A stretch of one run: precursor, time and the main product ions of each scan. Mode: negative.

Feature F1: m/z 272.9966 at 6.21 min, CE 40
"peak_mz","Relative"
"272.9952","1.00"
"252.9882","0.84"
"232.9869","0.61"
"204.9916","0.26"
"116.9946","0.22"
"233.0073","0.21"
"213.9096","0.18"
"212.9965","0.17"
"166.9918","0.17"
"185.0018","0.16"
"205.0103","0.10"
"216.9888","0.09"
"202.9949","0.09"
"222.9993","0.09"

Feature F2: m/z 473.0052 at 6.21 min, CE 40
"peak_mz","Relative"
"473.0063","1.00"
"328.9819","0.60"
"453.0135","0.35"
"348.9942","0.32"
"300.9916","0.31"
"369.0028","0.27"
"432.9995","0.22"
"252.9909","0.18"
"412.9957","0.18"
"278.9892","0.17"
"392.9957","0.16"
"240.9907","0.15"
"260.9966","0.15"
"364.9871","0.13"

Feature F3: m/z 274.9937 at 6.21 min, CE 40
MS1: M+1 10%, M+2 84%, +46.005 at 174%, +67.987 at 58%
"peak_mz","Relative"
"254.9902","1.00"
"214.9925","0.35"
"235.0031","0.32"
"206.9870","0.26"
"226.9924","0.25"
"178.9923","0.23"
"92.9947","0.21"
"140.9949","0.15"
"255.0194","0.12"
"234.9825","0.10"
"214.7882","0.09"
"214.7617","0.09"
"194.9892","0.08"
"215.0137","0.07"

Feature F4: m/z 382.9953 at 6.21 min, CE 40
"peak_mz","Relative"
"322.9922","1.00"
"302.9918","0.97"
"363.0025","0.95"
"213.8531","0.74"
"342.9956","0.71"
"238.9930","0.64"
"190.9923","0.52"
"259.0000","0.46"
"314.9927","0.37"
"228.9889","0.36"
"226.9921","0.33"
"256.9825","0.31"
"218.9872","0.30"
"274.9923","0.29"

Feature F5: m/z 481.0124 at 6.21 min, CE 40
"peak_mz","Relative"
"481.0155","1.00"
"213.8671","0.57"
"213.8272","0.47"
"300.9936","0.33"
"461.0097","0.33"
"296.9986","0.33"
"421.0017","0.32"
"240.9926","0.32"
"276.9925","0.30"
"441.0042","0.30"
"272.9995","0.23"
"317.0006","0.20"
"400.9994","0.20"
"252.9902","0.18"

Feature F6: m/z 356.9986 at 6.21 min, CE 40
"peak_mz","Relative"
"357.0023","1.00"
"316.9811","0.78"
"336.9888","0.57"
"266.9860","0.43"
"268.9826","0.32"
"276.9876","0.28"
"240.9887","0.28"
"296.9946","0.27"
"288.9879","0.20"
"92.9947","0.18"
"116.9948","0.16"
"204.9897","0.16"
"313.2737","0.16"
"112.9844","0.13"

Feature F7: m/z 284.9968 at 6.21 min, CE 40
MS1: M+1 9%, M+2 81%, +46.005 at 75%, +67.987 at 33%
"peak_mz","Relative"
"264.9943","1.00"
"285.0008","0.97"
"216.9888","0.77"
"244.9875","0.76"
"178.9919","0.46"
"224.9957","0.16"
"120.9894","0.13"
"197.0042","0.13"
"176.9955","0.12"
"256.9885","0.10"
"214.9927","0.10"
"194.9894","0.09"
"245.0111","0.09"
"128.9949","0.09"

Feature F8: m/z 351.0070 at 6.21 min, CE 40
"peak_mz","Relative"
"351.0020","1.00"
"290.9908","0.87"
"310.9920","0.55"
"330.9965","0.45"
"213.8659","0.31"
"246.9995","0.30"
"216.9885","0.26"
"302.9910","0.24"
"178.9922","0.20"
"226.9929","0.20"
"244.9836","0.18"
"240.9892","0.17"
"271.0011","0.17"
"214.9919","0.16"

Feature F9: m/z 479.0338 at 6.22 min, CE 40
"peak_mz","Relative"
"215.1006","1.00"
"229.1806","0.46"
"274.9964","0.39"
"295.0046","0.39"
"335.0157","0.39"
"459.0105","0.36"
"315.0089","0.33"
"247.0010","0.31"
"226.9949","0.31"
"411.1748","0.30"
"419.0146","0.21"
"378.9948","0.20"
"301.0081","0.19"
"300.9713","0.18"

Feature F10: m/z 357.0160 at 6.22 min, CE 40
"peak_mz","Relative"
"316.9807","1.00"
"336.9886","0.82"
"266.9856","0.51"
"276.9880","0.38"
"268.9825","0.37"
"214.0092","0.36"
"240.9886","0.34"
"296.9883","0.32"
"288.9881","0.23"
"116.9948","0.21"
"204.9887","0.20"
"202.9926","0.18"
"313.2753","0.18"
"92.9946","0.18"

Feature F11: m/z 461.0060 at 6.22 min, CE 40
"peak_mz","Relative"
"441.0081","1.00"
"421.0067","0.75"
"268.9879","0.75"
"381.0041","0.73"
"401.0017","0.67"
"257.0062","0.56"
"301.0069","0.55"
"288.9952","0.54"
"297.0197","0.52"
"314.9913","0.51"
"277.0162","0.47"
"340.9912","0.46"
"209.0036","0.46"
"274.9980","0.44"

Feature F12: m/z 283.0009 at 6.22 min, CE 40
"peak_mz","Relative"
"216.9889","1.00"
"262.9979","0.80"
"214.9924","0.56"
"242.9908","0.56"
"194.9871","0.55"
"166.9918","0.45"
"223.0017","0.44"
"254.9847","0.33"
"116.9947","0.32"
"234.9995","0.30"
"202.9944","0.29"
"178.9923","0.26"
"222.9830","0.25"
"251.1117","0.21"

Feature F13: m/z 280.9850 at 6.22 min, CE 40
"peak_mz","Relative"
"240.9886","1.00"
"280.9881","0.87"
"260.9998","0.48"
"116.9946","0.24"
"232.9871","0.23"
"204.9891","0.21"
"166.9917","0.18"
"221.0038","0.13"
"194.9872","0.13"
"144.9898","0.11"
"215.8583","0.11"
"200.9963","0.11"
"216.9884","0.10"
"190.9930","0.10"

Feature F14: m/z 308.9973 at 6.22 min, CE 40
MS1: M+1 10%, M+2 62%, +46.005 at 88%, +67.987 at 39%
"peak_mz","Relative"
"308.9962","1.00"
"288.9956","0.68"
"240.9885","0.64"
"268.9886","0.55"
"204.9890","0.26"
"96.9589","0.18"
"248.9961","0.18"
"179.0707","0.17"
"202.9922","0.17"
"242.9850","0.16"
"200.9966","0.14"
"104.9538","0.14"
"221.0030","0.12"
"260.9973","0.10"

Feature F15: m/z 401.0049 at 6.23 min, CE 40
"peak_mz","Relative"
"401.0062","1.00"
"340.9919","0.49"
"380.9932","0.48"
"214.1822","0.40"
"360.9975","0.34"
"256.9876","0.33"
"276.9938","0.31"
"228.9889","0.30"
"296.9969","0.29"
"290.9865","0.22"
"264.9890","0.22"
"292.9886","0.20"
"320.9965","0.19"
"248.9958","0.17"

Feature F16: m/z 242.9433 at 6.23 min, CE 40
"peak_mz","Relative"
"174.9553","1.00"
"146.9602","0.75"
"202.9915","0.25"
"222.9980","0.20"
"194.9871","0.15"
"118.9651","0.15"
"92.9946","0.12"
"222.9797","0.12"
"166.9919","0.09"
"128.9948","0.08"
"116.9946","0.06"
"214.9928","0.06"
"203.0116","0.05"
"183.0053","0.05"

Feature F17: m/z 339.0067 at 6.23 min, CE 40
"peak_mz","Relative"
"324.0636","1.00"
"281.0453","0.76"
"278.9908","0.66"
"298.9919","0.61"
"309.0405","0.53"
"318.9937","0.35"
"290.9848","0.34"
"250.9923","0.24"
"254.9847","0.21"
"202.9919","0.18"
"116.9945","0.18"
"259.0015","0.17"
"237.0554","0.16"
"238.9919","0.16"

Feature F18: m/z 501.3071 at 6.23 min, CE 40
"peak_mz","Relative"
"501.3077","1.00"
"57.0334","0.74"
"99.0440","0.58"
"101.0233","0.29"
"296.9955","0.28"
"59.0126","0.27"
"317.0019","0.19"
"300.9892","0.18"
"357.2649","0.16"
"276.9886","0.16"
"337.0090","0.16"
"357.0205","0.16"
"290.9869","0.10"
"481.0162","0.09"

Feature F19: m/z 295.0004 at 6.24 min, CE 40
"peak_mz","Relative"
"254.9903","1.00"
"274.9982","0.76"
"266.9857","0.48"
"178.9923","0.44"
"235.0033","0.44"
"206.9872","0.43"
"226.9916","0.43"
"228.9890","0.40"
"158.9773","0.39"
"214.9922","0.35"
"255.0177","0.29"
"140.9949","0.28"
"246.9988","0.23"
"130.9825","0.21"

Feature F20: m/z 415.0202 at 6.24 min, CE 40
"peak_mz","Relative"
"215.0551","1.00"
"394.9971","0.93"
"374.9994","0.72"
"250.9929","0.71"
"354.9948","0.67"
"314.9932","0.65"
"334.9898","0.57"
"222.9993","0.51"
"171.1021","0.51"
"240.9881","0.46"
"270.9995","0.46"
"268.9830","0.42"
"202.9928","0.41"
"291.0161","0.40"

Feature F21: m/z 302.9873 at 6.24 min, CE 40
"peak_mz","Relative"
"282.9853","1.00"
"216.9889","0.85"
"262.9973","0.46"
"214.9922","0.43"
"254.9893","0.36"
"235.0002","0.28"
"283.0155","0.27"
"242.9901","0.27"
"166.9920","0.24"
"92.9946","0.19"
"178.9922","0.17"
"116.9947","0.16"
"223.0009","0.15"
"194.9889","0.14"

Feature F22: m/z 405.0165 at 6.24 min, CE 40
"peak_mz","Relative"
"405.0116","1.00"
"214.2474","0.96"
"240.9885","0.88"
"281.0024","0.71"
"260.9952","0.69"
"301.0084","0.52"
"364.9996","0.42"
"384.9949","0.40"
"344.9950","0.35"
"324.9968","0.30"
"278.9907","0.23"
"276.9930","0.22"
"304.9911","0.22"
"316.9871","0.13"

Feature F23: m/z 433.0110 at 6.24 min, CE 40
"peak_mz","Relative"
"433.0116","1.00"
"213.9836","0.71"
"240.9883","0.50"
"288.9950","0.43"
"268.9882","0.41"
"412.9985","0.39"
"392.9969","0.38"
"352.9930","0.36"
"308.9977","0.34"
"372.9990","0.33"
"329.0060","0.30"
"300.9993","0.21"
"229.0115","0.18"
"304.9896","0.16"

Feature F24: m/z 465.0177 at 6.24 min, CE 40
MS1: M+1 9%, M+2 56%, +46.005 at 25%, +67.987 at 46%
"peak_mz","Relative"
"252.9880","1.00"
"300.9922","0.95"
"321.0018","0.71"
"341.0031","0.58"
"280.9889","0.49"
"272.9996","0.43"
"445.0122","0.43"
"152.9970","0.42"
"425.0051","0.42"
"405.0021","0.41"
"361.0138","0.33"
"221.0043","0.30"
"240.9894","0.26"
"281.0243","0.24"

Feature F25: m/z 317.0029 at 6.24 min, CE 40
"peak_mz","Relative"
"112.9844","1.00"
"276.9890","0.11"
"180.9724","0.11"
"256.9815","0.10"
"296.9878","0.09"
"228.9883","0.07"
"266.9856","0.05"
"268.9822","0.04"
"216.1643","0.03"

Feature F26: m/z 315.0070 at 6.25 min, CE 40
"peak_mz","Relative"
"266.9847","1.00"
"294.9861","1.00"
"228.9890","0.77"
"274.9986","0.69"
"226.9921","0.60"
"214.9995","0.54"
"178.9921","0.51"
"246.9999","0.40"
"254.9909","0.37"
"206.9893","0.29"
"216.9885","0.29"
"295.0172","0.28"
"244.9833","0.27"
"235.0043","0.20"

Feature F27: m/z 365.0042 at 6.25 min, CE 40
"peak_mz","Relative"
"365.0002","1.00"
"324.9982","0.51"
"344.9925","0.37"
"304.9929","0.31"
"264.9930","0.30"
"285.0010","0.30"
"276.9933","0.29"
"256.9874","0.29"
"278.9903","0.27"
"215.2284","0.24"
"228.9880","0.23"
"240.9868","0.19"
"190.9916","0.18"
"316.9892","0.17"

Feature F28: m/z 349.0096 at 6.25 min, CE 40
"peak_mz","Relative"
"328.9914","1.00"
"288.9945","0.72"
"240.9883","0.64"
"233.1157","0.62"
"308.9950","0.59"
"268.9883","0.57"
"252.9885","0.28"
"280.9885","0.26"
"202.9920","0.21"
"251.1264","0.20"
"216.9889","0.19"
"264.9936","0.18"
"193.0842","0.18"
"300.9985","0.17"

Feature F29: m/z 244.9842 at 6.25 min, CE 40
"peak_mz","Relative"
"244.9866","1.00"
"178.9918","0.61"
"204.9919","0.59"
"216.9888","0.51"
"224.9990","0.50"
"176.9961","0.23"
"205.0100","0.23"
"128.9948","0.19"
"185.0036","0.18"
"225.0183","0.14"
"197.0025","0.13"
"156.9897","0.11"
"194.9873","0.08"
"154.9934","0.07"

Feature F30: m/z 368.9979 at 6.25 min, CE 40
"peak_mz","Relative"
"369.0020","1.00"
"328.9906","0.62"
"348.9976","0.54"
"264.9891","0.38"
"288.9948","0.30"
"308.9961","0.30"
"216.9891","0.28"
"244.9832","0.24"
"215.8987","0.22"
"252.9884","0.20"
"280.9885","0.20"
"284.9962","0.18"
"240.9923","0.16"
"300.9974","0.15"

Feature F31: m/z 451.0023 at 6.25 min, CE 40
"peak_mz","Relative"
"451.0002","1.00"
"214.8392","0.62"
"246.9991","0.55"
"306.9848","0.50"
"326.9908","0.44"
"287.0126","0.39"
"278.9908","0.37"
"431.0057","0.36"
"411.0025","0.35"
"307.0211","0.35"
"240.9892","0.34"
"267.0105","0.34"
"226.9913","0.31"
"346.9991","0.26"

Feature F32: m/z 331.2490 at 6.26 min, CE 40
"peak_mz","Relative"
"331.2491","1.00"
"290.9908","0.22"
"310.9918","0.12"
"313.2384","0.06"
"271.0018","0.05"
"250.9928","0.05"
"127.1116","0.04"
"240.9885","0.04"
"178.9919","0.04"
"216.9888","0.04"
"244.9831","0.03"
"329.2333","0.03"
"262.9970","0.03"
"157.1227","0.03"

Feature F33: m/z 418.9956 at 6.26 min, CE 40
"peak_mz","Relative"
"255.0070","1.00"
"338.9953","0.92"
"399.0030","0.90"
"266.9848","0.86"
"358.9965","0.86"
"214.8128","0.81"
"234.9990","0.78"
"378.9955","0.75"
"314.9863","0.72"
"228.9884","0.68"
"214.7862","0.64"
"294.9852","0.64"
"275.0145","0.56"
"214.9915","0.55"

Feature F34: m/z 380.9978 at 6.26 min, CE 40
"peak_mz","Relative"
"340.9921","1.00"
"360.9990","0.78"
"300.9940","0.66"
"320.9993","0.47"
"252.9874","0.44"
"290.9846","0.33"
"216.2556","0.29"
"280.9874","0.28"
"228.9890","0.23"
"276.9886","0.21"
"264.9879","0.21"
"272.9947","0.19"
"312.9959","0.16"
"216.9917","0.16"

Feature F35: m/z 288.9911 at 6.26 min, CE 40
"peak_mz","Relative"
"240.9884","1.00"
"228.9924","0.94"
"268.9886","0.83"
"248.9966","0.81"
"221.0815","0.54"
"200.9959","0.33"
"229.0115","0.30"
"202.9918","0.27"
"221.0043","0.27"
"269.0150","0.26"
"209.0050","0.24"
"178.9926","0.17"
"188.9980","0.16"
"92.9946","0.15"

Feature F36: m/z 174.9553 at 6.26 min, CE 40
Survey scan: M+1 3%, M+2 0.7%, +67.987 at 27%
"peak_mz","Relative"
"146.9602","1.00"
"118.9651","0.30"
"174.9554","0.17"
"154.9917","0.04"
"160.9760","0.04"

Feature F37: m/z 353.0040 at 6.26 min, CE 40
"peak_mz","Relative"
"312.9973","1.00"
"266.9850","0.89"
"264.9934","0.86"
"292.9905","0.78"
"332.9954","0.71"
"216.9885","0.60"
"228.9925","0.50"
"248.9965","0.41"
"273.0002","0.38"
"193.0838","0.35"
"285.0002","0.32"
"178.9929","0.31"
"252.9937","0.31"
"226.9918","0.25"

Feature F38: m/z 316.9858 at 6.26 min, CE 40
"peak_mz","Relative"
"112.9845","1.00"
"256.9819","0.11"
"180.9725","0.11"
"276.9888","0.11"
"296.9895","0.09"
"228.9882","0.07"
"266.9855","0.06"
"248.9968","0.03"
"268.9815","0.03"
"190.9921","0.03"

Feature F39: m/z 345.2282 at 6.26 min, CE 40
"peak_mz","Relative"
"345.2283","1.00"
"264.9880","0.52"
"325.0003","0.41"
"284.9986","0.39"
"304.9959","0.38"
"256.9878","0.23"
"276.9943","0.20"
"280.9876","0.18"
"228.9884","0.17"
"327.2180","0.17"
"190.9924","0.12"
"238.9936","0.10"
"309.2063","0.09"
"296.9958","0.09"

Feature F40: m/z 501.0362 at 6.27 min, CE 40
"peak_mz","Relative"
"57.0333","1.00"
"99.0439","0.79"
"59.0126","0.33"
"101.0230","0.32"
"357.2651","0.25"
"296.9961","0.13"
"300.9927","0.10"
"276.9940","0.09"
"317.0052","0.09"
"357.0208","0.08"
"337.0117","0.05"
"279.2360","0.05"
"240.9905","0.05"
"125.0246","0.04"

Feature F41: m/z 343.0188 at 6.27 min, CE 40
"peak_mz","Relative"
"302.9922","1.00"
"322.9988","0.78"
"283.0056","0.41"
"262.9937","0.39"
"216.9889","0.25"
"213.8224","0.24"
"214.9924","0.23"
"234.9999","0.22"
"112.9845","0.21"
"213.8487","0.18"
"68.9945","0.18"
"242.9905","0.17"
"252.9883","0.16"
"266.9861","0.16"

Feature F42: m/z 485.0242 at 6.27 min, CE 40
"peak_mz","Relative"
"213.8308","1.00"
"465.0100","0.56"
"425.0008","0.53"
"300.9893","0.53"
"340.9951","0.46"
"445.0078","0.44"
"252.9933","0.43"
"213.7931","0.39"
"384.9969","0.32"
"154.9930","0.29"
"272.9985","0.29"
"213.8693","0.27"
"233.1186","0.26"
"170.9873","0.25"

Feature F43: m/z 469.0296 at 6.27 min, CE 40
"peak_mz","Relative"
"264.9896","1.00"
"305.0031","0.79"
"284.9956","0.75"
"325.0089","0.61"
"345.0178","0.42"
"449.0117","0.36"
"429.0123","0.28"
"409.0057","0.28"
"278.9905","0.27"
"368.9997","0.24"
"344.9794","0.19"
"112.9855","0.18"
"252.9912","0.18"
"228.9905","0.16"

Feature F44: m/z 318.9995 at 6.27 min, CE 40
"peak_mz","Relative"
"278.9906","1.00"
"298.9933","0.87"
"318.9983","0.82"
"238.9930","0.34"
"232.9836","0.31"
"259.0014","0.30"
"116.9948","0.29"
"204.9888","0.27"
"250.9921","0.24"
"290.9863","0.22"
"202.9925","0.21"
"190.9923","0.19"
"230.9897","0.17"
"254.9849","0.16"

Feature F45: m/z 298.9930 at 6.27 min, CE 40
"peak_mz","Relative"
"298.9962","1.00"
"278.9903","0.87"
"282.9948","0.40"
"238.9924","0.33"
"259.0011","0.25"
"218.9866","0.20"
"190.9922","0.19"
"116.9944","0.19"
"150.9877","0.18"
"232.9837","0.15"
"250.9922","0.14"
"266.9635","0.12"
"210.9990","0.11"
"214.8363","0.10"

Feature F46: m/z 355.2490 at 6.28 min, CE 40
"peak_mz","Relative"
"355.2497","1.00"
"314.9828","0.69"
"334.9929","0.48"
"311.2595","0.45"
"266.9838","0.34"
"274.9930","0.31"
"228.9886","0.28"
"294.9828","0.27"
"210.9987","0.25"
"247.0000","0.23"
"226.9919","0.21"
"190.9924","0.18"
"231.0059","0.18"
"254.9860","0.17"

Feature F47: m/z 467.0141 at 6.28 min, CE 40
"peak_mz","Relative"
"467.0134","1.00"
"331.2485","0.76"
"399.2412","0.60"
"112.9845","0.54"
"399.1826","0.52"
"213.9668","0.50"
"427.0005","0.30"
"302.9922","0.30"
"447.0168","0.30"
"407.0018","0.29"
"322.9973","0.29"
"213.9276","0.27"
"386.9940","0.26"
"353.2328","0.25"

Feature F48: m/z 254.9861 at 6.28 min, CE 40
"peak_mz","Relative"
"254.9893","1.00"
"214.9926","0.33"
"235.0011","0.24"
"92.9946","0.22"
"194.9873","0.14"
"166.9935","0.09"
"206.9892","0.08"
"178.9918","0.08"
"140.9948","0.06"
"68.9946","0.06"
"215.0123","0.05"
"128.9946","0.05"
"187.0008","0.04"
"116.9948","0.04"

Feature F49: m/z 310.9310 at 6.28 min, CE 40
"peak_mz","Relative"
"174.9553","1.00"
"146.9602","0.52"
"290.9910","0.51"
"250.9933","0.25"
"271.0029","0.17"
"202.9920","0.15"
"240.9886","0.13"
"222.9994","0.13"
"242.9431","0.08"
"230.9866","0.08"
"118.9651","0.08"
"204.9910","0.07"
"216.2126","0.07"
"178.9926","0.06"

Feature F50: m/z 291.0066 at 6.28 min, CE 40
"peak_mz","Relative"
"250.9935","1.00"
"204.9889","0.88"
"271.0080","0.74"
"202.9923","0.72"
"222.9999","0.45"
"240.9887","0.45"
"270.9834","0.43"
"230.9903","0.40"
"154.9916","0.37"
"186.9983","0.36"
"242.9895","0.19"
"116.9952","0.19"
"166.9922","0.18"
"231.0117","0.14"

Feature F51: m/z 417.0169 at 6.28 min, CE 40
"peak_mz","Relative"
"397.0049","1.00"
"290.9912","0.86"
"356.9949","0.85"
"377.0004","0.81"
"288.9950","0.73"
"336.9983","0.66"
"272.9959","0.65"
"252.9935","0.53"
"240.9885","0.50"
"316.9913","0.44"
"228.9927","0.39"
"293.0060","0.39"
"328.9918","0.35"
"313.0089","0.33"

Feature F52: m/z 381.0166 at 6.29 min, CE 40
"peak_mz","Relative"
"340.9925","1.00"
"300.9936","0.79"
"360.9997","0.78"
"320.9957","0.60"
"252.9876","0.47"
"290.9848","0.32"
"280.9884","0.27"
"351.0501","0.26"
"228.9884","0.25"
"264.9929","0.21"
"272.9965","0.21"
"276.9894","0.19"
"178.9941","0.18"
"292.9894","0.18"

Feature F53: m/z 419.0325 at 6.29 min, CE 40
"peak_mz","Relative"
"399.0023","1.00"
"378.9964","0.95"
"255.0060","0.87"
"338.9955","0.85"
"358.9959","0.83"
"266.9846","0.77"
"314.9920","0.72"
"234.9987","0.68"
"294.9850","0.66"
"214.9928","0.58"
"295.0212","0.49"
"290.9925","0.47"
"275.0132","0.46"
"300.9963","0.44"

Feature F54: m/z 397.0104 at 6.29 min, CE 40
"peak_mz","Relative"
"397.0045","1.00"
"336.9996","0.45"
"376.9987","0.44"
"290.9852","0.39"
"356.9909","0.36"
"240.9885","0.34"
"288.9949","0.31"
"316.9926","0.29"
"268.9887","0.22"
"329.2326","0.20"
"296.9974","0.16"
"300.9977","0.15"
"308.9953","0.15"
"276.9944","0.14"

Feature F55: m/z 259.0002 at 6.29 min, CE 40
"peak_mz","Relative"
"192.9889","1.00"
"238.9930","0.84"
"190.9924","0.63"
"218.9869","0.55"
"230.9855","0.47"
"142.9914","0.23"
"154.9919","0.21"
"210.9997","0.21"
"215.2543","0.21"
"146.9377","0.19"
"102.9478","0.16"
"140.9947","0.15"
"174.9985","0.14"
"92.9946","0.11"

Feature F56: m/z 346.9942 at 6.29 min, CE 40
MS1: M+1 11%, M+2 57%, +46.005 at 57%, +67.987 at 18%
"peak_mz","Relative"
"306.9877","1.00"
"326.9949","0.91"
"240.9886","0.67"
"278.9909","0.48"
"286.9994","0.38"
"238.9921","0.27"
"214.8146","0.25"
"259.0005","0.23"
"130.9913","0.21"
"266.9916","0.21"
"112.9843","0.20"
"218.9894","0.20"
"190.9922","0.18"
"68.9946","0.16"

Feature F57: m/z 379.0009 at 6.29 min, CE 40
"peak_mz","Relative"
"174.9554","1.00"
"146.9603","0.44"
"379.0030","0.34"
"242.9436","0.24"
"318.9879","0.21"
"338.9946","0.20"
"359.0006","0.20"
"290.9849","0.19"
"216.8276","0.08"
"299.0006","0.08"
"250.9922","0.07"
"270.9994","0.06"
"252.9880","0.06"
"278.9929","0.05"

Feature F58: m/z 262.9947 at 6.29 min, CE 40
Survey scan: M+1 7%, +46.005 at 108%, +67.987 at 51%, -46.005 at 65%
"peak_mz","Relative"
"242.9902","1.00"
"262.9969","0.90"
"223.0016","0.82"
"202.9921","0.67"
"194.9871","0.52"
"243.0149","0.43"
"214.9926","0.40"
"219.1747","0.38"
"166.9920","0.27"
"222.9827","0.23"
"128.9947","0.18"
"178.9918","0.17"
"156.9895","0.15"
"176.9956","0.11"

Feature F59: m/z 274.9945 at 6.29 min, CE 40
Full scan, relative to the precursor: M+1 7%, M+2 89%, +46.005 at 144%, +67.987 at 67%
"peak_mz","Relative"
"254.9900","1.00"
"274.9934","0.83"
"92.9946","0.37"
"214.9947","0.37"
"206.9868","0.33"
"235.0039","0.31"
"226.9925","0.31"
"178.9919","0.26"
"158.9870","0.19"
"140.9948","0.16"
"234.9827","0.16"
"255.0187","0.14"
"231.1388","0.14"
"130.9912","0.13"

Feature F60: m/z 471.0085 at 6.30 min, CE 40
"peak_mz","Relative"
"471.0110","1.00"
"431.0056","0.35"
"451.0096","0.34"
"301.0052","0.32"
"411.0012","0.30"
"390.9915","0.27"
"112.9855","0.21"
"278.9890","0.17"
"370.9935","0.17"
"216.9916","0.17"
"350.9907","0.16"
"342.9881","0.15"
"240.9921","0.15"
"364.9869","0.15"

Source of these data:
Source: Triticum aestivum
Acquired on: Thermo Q Exactive HF-X Orbitrap
Material: grain
Method: negative polarity, C18
Strain: Zhengmai 7698
Extract: 80% methanol
Sample: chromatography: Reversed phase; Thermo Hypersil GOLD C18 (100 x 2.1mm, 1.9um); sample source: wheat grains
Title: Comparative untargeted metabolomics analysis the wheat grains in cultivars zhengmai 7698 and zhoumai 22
